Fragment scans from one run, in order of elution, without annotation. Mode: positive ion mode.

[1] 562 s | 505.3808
505.381 100
502.851 50
503.350 44
189.115 42
501.821 42
502.353 41
191.099 41
503.462 41
503.843 38
252.876 35

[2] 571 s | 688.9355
686.443 100
688.934 91
685.433 74
687.002 46
686.807 45
676.170 37
648.410 34
687.119 34
670.685 33
307.184 32

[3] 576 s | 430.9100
226.951 100
227.958 50
158.967 32
218.158 31
362.918 29
131.087 26
107.064 25
365.133 24
429.238 21
116.981 20

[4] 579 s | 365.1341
365.134 100
158.967 28
226.955 27
163.075 19
235.875 18
232.801 14
268.225 13
228.954 11
257.065 11
277.019 11

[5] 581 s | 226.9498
158.964 100
76.012 22
203.000 20
225.142 19
143.953 18
103.956 17
166.900 17
184.099 15
212.130 15
115.955 13

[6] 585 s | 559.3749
559.382 100
557.373 45
556.872 34
556.359 32
352.908 26
411.360 25
261.144 24
557.842 22
554.720 21
556.844 21

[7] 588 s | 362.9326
226.952 100
158.964 22
227.959 14
335.934 13
228.948 12
294.932 12
361.228 12
144.099 11
362.930 11
361.183 10

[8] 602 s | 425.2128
425.215 100
365.184 34
368.122 25
239.246 21
383.384 19
155.071 18
423.309 18
111.849 17
184.894 17
408.377 17

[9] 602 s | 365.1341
365.134 100
340.219 23
277.841 18
226.957 16
297.371 16
105.110 16
191.199 16
267.759 15
345.718 12
246.867 11

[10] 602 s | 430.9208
226.945 100
429.366 53
429.325 38
147.118 37
98.949 36
367.660 34
216.181 33
297.244 29
383.357 29
300.944 26

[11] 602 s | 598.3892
598.393 100
596.443 64
595.935 55
278.917 42
353.215 36
562.869 36
305.158 32
418.271 29
595.410 28
463.859 28

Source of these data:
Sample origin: Homo sapiens
Mass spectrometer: maXis
Run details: extract: ethanol-water (1:1); material: skin swab; method: electrospray ionization (positive), C18 reverse phase, maXis Impact; clinical group: healthy
Study: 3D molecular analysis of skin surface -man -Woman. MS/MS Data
